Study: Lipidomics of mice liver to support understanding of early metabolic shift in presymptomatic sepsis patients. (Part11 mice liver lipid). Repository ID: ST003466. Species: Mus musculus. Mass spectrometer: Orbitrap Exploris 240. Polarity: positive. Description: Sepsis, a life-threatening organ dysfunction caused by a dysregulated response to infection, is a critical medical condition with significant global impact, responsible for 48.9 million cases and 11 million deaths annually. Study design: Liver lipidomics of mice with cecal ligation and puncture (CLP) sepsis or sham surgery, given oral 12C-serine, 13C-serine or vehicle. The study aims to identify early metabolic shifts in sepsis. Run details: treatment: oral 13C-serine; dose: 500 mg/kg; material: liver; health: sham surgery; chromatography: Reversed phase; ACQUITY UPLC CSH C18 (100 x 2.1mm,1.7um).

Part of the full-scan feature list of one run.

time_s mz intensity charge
439 766.575 1.4e6 -
439 740.523 1.2e6 -
439 227.451 1.0e6 -
440 1183.801 1.6e6 -
440 1174.782 9.4e5 -
440 411.264 8.7e5 -
440 802.042 2.1e6 -
440 1185.347 1.1e6 -
440 654.507 7.1e5 -
441 802.474 2.0e6 -
441 866.524 1.5e6 1
442 793.024 1.6e6 -
443 840.624 5.7e5 -
444 872.539 9.7e5 -
444 796.584 3.7e5 -
444 966.531 4.2e5 -
444 939.536 3.6e5 -
445 554.478 6.3e5 1
445 388.254 1.9e5 -
446 582.508 2.6e5 -
446 575.407 7.6e5 1
446 228.105 2.2e5 -
447 850.251 1.0e6 -
447 559.433 7.2e5 1
447 300.145 4.2e5 -
447 659.526 2.6e5 -
447 214.918 1.9e5 -
448 892.537 5.5e5 -
448 371.240 5.4e5 -
448 866.632 3.1e5 -
448 808.506 7.4e5 -
448 788.233 4.3e5 -
448 586.438 2.1e5 -
449 816.263 2.1e6 -
449 857.184 1.3e6 -
449 858.186 1.2e6 1
449 722.553 5.9e5 1
449 863.627 4.1e5 -
449 896.473 3.9e5 -
449 874.489 3.8e5 -
449 689.218 3.6e5 -
449 863.565 3.4e5 -
449 537.507 3.1e5 -
449 202.149 2.4e5 -
449 239.149 2.2e5 -
449 894.276 2.4e6 1
449 846.541 2.4e6 1
449 819.194 1.7e6 -
449 873.160 1.1e6 -
449 874.160 1.0e6 1
449 878.245 5.7e5 -
449 518.493 5.3e5 -
450 817.264 1.8e6 1
450 828.489 9.7e5 -
450 879.245 6.1e5 -
450 866.234 4.7e5 -
450 821.184 4.0e5 -
451 836.199 2.3e6 1
451 880.590 2.2e6 -
451 686.219 1.8e6 -
451 705.591 1.2e6 1
451 604.493 1.1e6 -
451 224.128 1.1e6 -
451 688.217 9.7e5 -
451 816.559 1.4e6 -
452 818.192 2.5e6 -
453 700.574 1.0e6 -
453 1182.830 1.2e6 -
454 630.509 2.4e6 1
455 227.449 1.3e6 -
455 1159.336 2.3e6 -
455 1172.823 1.8e6 -
456 398.762 2.4e6 2
456 831.655 1.1e6 -
457 780.227 2.4e6 -
457 812.039 1.8e6 -
458 1156.322 2.6e6 2
459 1182.333 2.5e6 2
459 1190.822 2.0e6 2
459 1198.318 1.2e6 -
459 669.153 2.1e6 1
459 746.197 6.9e5 -
460 1207.331 1.2e6 -
460 849.546 1.0e6 -
461 819.283 9.6e5 -
461 732.555 5.7e5 -
461 914.529 1.1e6 -
461 818.276 1.1e6 -
461 831.656 7.6e5 -
461 782.187 5.2e5 -
461 463.742 4.5e5 -
462 848.542 1.7e6 -
462 942.529 8.9e5 -
462 865.531 6.4e5 -
462 798.162 5.2e5 -
462 911.511 5.2e5 -
462 768.552 4.7e5 -
463 916.533 4.0e5 -
463 744.261 4.0e5 -
464 242.121 2.3e5 -
466 708.555 2.8e5 -
466 721.161 2.1e5 -
467 429.373 1.2e6 -
467 680.524 5.6e5 1
467 701.453 4.5e5 1
467 372.102 2.0e5 -
467 688.216 4.4e5 -
467 794.061 4.2e5 -
467 526.432 2.3e5 -
467 282.905 2.0e5 -
468 686.220 8.6e5 -
468 788.543 4.8e5 1
468 768.520 3.3e5 -
468 869.542 3.1e5 -
468 904.537 2.8e5 -
468 468.336 2.6e5 -
468 728.267 1.7e6 -
468 729.267 1.3e6 -
468 730.264 9.9e5 1
468 717.589 4.0e5 -
468 936.525 2.7e5 -
468 896.274 2.5e5 -
469 880.261 8.2e5 -
469 940.545 5.1e5 1
469 445.120 5.1e5 -
469 742.281 4.9e5 1
469 968.541 4.4e5 -
469 593.158 4.3e5 -
469 411.770 4.2e5 -
469 864.525 4.1e5 -
469 837.611 4.1e5 -
469 786.494 3.7e5 -
469 783.071 2.5e5 -
470 430.380 2.2e6 1
470 429.373 1.4e6 -
470 853.228 1.3e6 -
470 908.294 6.0e5 1
470 687.218 5.8e5 -
470 782.029 5.4e5 -
470 883.262 3.3e5 -
470 1498.081 3.1e5 1
470 566.458 2.8e5 -
470 815.614 2.7e5 -
470 769.018 2.1e5 -
470 572.436 2.0e5 -
470 892.544 4.1e5 -
470 714.249 2.4e5 -
470 793.018 2.4e5 -
470 614.484 2.3e5 -
470 913.195 2.3e5 -
470 556.443 2.2e5 -
470 452.395 2.0e5 -
471 778.472 1.3e6 -
471 842.568 8.5e5 1
471 874.556 7.5e5 1
471 816.551 5.7e5 1
471 807.067 3.9e5 -
471 586.452 3.7e5 -
471 599.504 3.5e5 -
471 856.584 3.1e5 -
471 742.573 2.7e5 -
471 808.502 2.3e5 -
471 836.195 2.2e5 -
472 1480.038 2.2e6 1
472 852.231 2.0e6 -
472 854.229 1.3e6 1
472 813.610 1.3e6 1
472 580.494 7.6e5 -
472 824.473 6.9e5 1
472 823.593 6.6e5 -
472 881.261 6.4e5 -
472 882.259 6.2e5 -
472 830.566 5.4e5 1
472 581.497 5.1e5 -
472 452.362 4.0e5 -
472 759.998 3.4e5 -
472 594.157 2.0e5 -
472 595.159 2.0e5 -
472 630.508 1.9e5 -
472 868.538 7.5e5 -
472 795.572 4.8e5 2
472 891.546 4.7e5 -
472 912.198 3.7e5 -
472 894.277 3.3e5 1
472 842.638 2.9e5 -
472 908.429 2.2e5 -
473 779.476 5.4e5 1
473 236.168 2.8e5 -
473 361.366 1.9e5 -
474 846.457 5.9e5 1
474 608.526 2.4e5 -
474 601.422 8.5e5 1
474 794.567 4.3e5 -
475 720.554 1.0e6 1
475 585.449 8.2e5 -
476 282.905 2.7e5 -
476 847.604 2.2e5 -
477 761.202 6.0e5 -
477 763.200 2.1e5 -
478 792.590 1.3e6 1
478 760.201 7.6e5 -
478 1165.137 3.5e5 1
478 846.600 3.0e5 -
479 389.397 3.7e5 -
479 304.300 3.2e5 -
480 371.101 7.2e5 -
480 762.200 4.8e5 -
480 288.922 3.6e5 -
480 685.480 6.4e5 -
480 910.252 5.5e5 -
480 996.310 3.5e5 -
481 359.029 2.5e6 1
481 926.366 2.4e6 1
481 816.214 2.4e6 1
481 815.215 2.4e6 -
481 299.062 2.2e6 1
481 203.086 1.6e6 -
481 965.297 1.5e6 -
481 938.286 1.5e6 -
481 939.287 1.4e6 1
481 925.114 1.4e6 1
481 231.071 8.4e5 -
481 429.089 8.1e5 -
481 231.321 6.2e5 -
481 231.563 4.9e5 -
481 248.059 4.8e5 -
481 357.067 4.6e5 -
481 223.064 3.7e5 -
482 951.282 2.1e6 -
482 268.978 1.8e6 -
482 285.010 1.3e6 -
482 308.026 1.1e6 -
482 879.283 1.1e6 -
482 833.225 9.7e5 -
482 356.070 8.3e5 -
482 445.120 7.6e5 -
482 906.313 7.6e5 -
482 950.284 7.5e5 -
482 680.524 7.3e5 -
482 231.571 6.2e5 -
482 925.080 6.3e5 -
482 975.281 5.5e5 -
482 231.820 4.4e5 -
483 355.070 2.0e6 -
483 925.427 1.1e6 1
483 810.502 7.3e5 -
483 909.246 5.5e5 -
483 701.455 5.4e5 -
483 227.022 3.8e5 -
484 925.368 2.6e6 -
484 653.125 1.3e6 -
484 834.224 9.8e5 1
484 654.125 9.1e5 -
484 655.122 7.5e5 1
484 950.197 7.1e5 -
484 907.315 6.0e5 -
484 281.051 5.3e5 -
484 952.366 4.5e5 -
484 341.018 4.3e5 -
484 878.283 1.4e6 -
484 225.043 9.2e5 -
484 839.627 6.0e5 -
485 850.489 8.9e5 1
485 746.175 8.8e5 -
485 872.471 7.8e5 1
485 778.538 5.3e5 -
485 811.505 4.6e5 -
485 892.294 4.1e5 -
485 269.978 3.2e5 -
485 804.488 8.4e5 1
485 934.442 2.9e5 -
485 470.369 2.6e5 -
486 906.607 1.4e6 1
486 996.609 3.8e5 -
486 912.218 3.0e5 -
486 242.121 3.0e5 -
487 586.452 3.1e5 -
487 512.416 2.3e5 -
488 857.229 1.3e6 -
488 995.603 3.7e5 -
488 468.390 3.0e5 -
488 862.182 2.9e5 -
488 868.243 5.5e5 -
488 899.274 3.7e5 1
488 914.289 3.1e5 -
488 304.300 2.7e5 -
489 752.607 2.7e6 -
489 775.595 2.2e6 -
489 912.291 2.0e6 -
489 1482.053 5.5e5 1
489 866.245 4.8e5 1
489 484.384 2.5e5 -
489 614.484 2.4e5 -
489 931.217 2.4e5 -
489 879.242 7.4e5 -
489 835.605 6.9e5 -
489 601.422 5.7e5 1
489 746.152 4.9e5 -
489 791.575 4.8e5 -
489 629.551 2.6e5 -
490 878.241 6.8e5 -
490 832.581 5.7e5 1
490 858.226 4.3e5 -
490 822.191 2.4e5 -
490 1469.132 2.0e5 -
490 649.476 1.9e5 -
491 776.599 1.0e6 -
491 885.259 9.1e5 1
491 913.291 7.7e5 -
491 754.475 6.6e5 1
491 585.449 6.3e5 -
491 580.494 3.9e5 1
491 1484.057 1.9e5 -
491 822.540 1.5e6 1
491 818.607 1.4e6 1
491 830.566 7.1e5 1
491 745.153 6.7e5 -
491 800.474 5.4e5 1
491 747.154 3.7e5 -
491 968.542 2.3e5 -
492 738.505 2.4e6 1
492 730.541 1.3e6 1
492 735.496 1.1e6 1
492 1165.139 6.3e5 1
492 1432.038 5.5e5 1
492 528.411 2.4e5 -
493 766.576 2.5e6 1
493 792.550 1.0e6 1
493 751.470 1.0e6 1
493 1220.199 3.0e5 1
493 892.542 3.0e5 -
493 575.504 2.4e5 -
493 864.527 2.3e5 1
493 826.598 2.1e5 1
493 770.030 2.1e5 -
493 371.240 7.0e5 -
493 822.458 5.0e5 1
493 760.489 4.9e5 1
493 868.538 3.8e5 1
493 874.557 3.2e5 -
493 756.553 2.0e5 1
493 891.544 2.0e5 -
494 1164.140 5.3e5 -
494 986.221 2.7e5 -
494 940.545 2.6e5 -
494 1192.167 2.5e5 1
495 806.263 9.6e5 -
495 413.802 1.9e5 -
495 791.537 3.6e5 -
495 821.279 2.0e5 1
496 741.195 1.3e6 1
496 782.188 2.5e5 1
496 988.216 2.1e5 1
497 818.278 6.4e5 1
497 1104.172 4.0e5 1
497 770.508 2.6e5 1
497 804.264 1.6e6 1
497 807.262 4.1e5 1
497 797.162 3.3e5 1
497 781.187 3.0e5 -
497 832.294 2.5e5 1
498 910.218 1.0e6 1
499 546.486 3.5e5 1
499 524.504 5.2e5 1
499 728.267 2.4e5 1
499 966.287 2.0e5 -
501 918.608 2.9e5 1
501 700.234 2.2e6 1
501 506.493 4.6e5 -
503 792.594 2.6e5 1
505 836.197 2.6e5 1
505 814.560 2.4e5 1
505 661.480 2.5e6 1
505 656.525 2.3e6 1
505 778.538 2.0e6 1
505 677.454 2.0e6 1
505 628.442 1.5e6 -
505 630.442 2.1e5 1
506 634.541 1.9e6 1
506 684.557 1.2e6 1
506 648.557 8.2e5 1
506 698.573 4.9e5 1
506 589.483 2.4e5 1
507 612.468 1.8e6 1
507 764.520 1.5e6 1
507 638.270 1.0e6 1
507 629.442 5.1e5 -
507 662.572 2.0e5 1
508 811.604 2.6e6 1
508 786.503 4.0e5 1
508 826.490 3.3e5 1
508 848.472 3.0e5 1
508 818.566 2.4e5 1
509 283.206 3.6e5 -
509 780.490 2.2e5 -
509 852.250 1.9e5 1
509 774.544 5.5e5 1
512 612.535 2.9e5 1
513 350.893 2.6e5 -
513 596.169 9.6e5 1
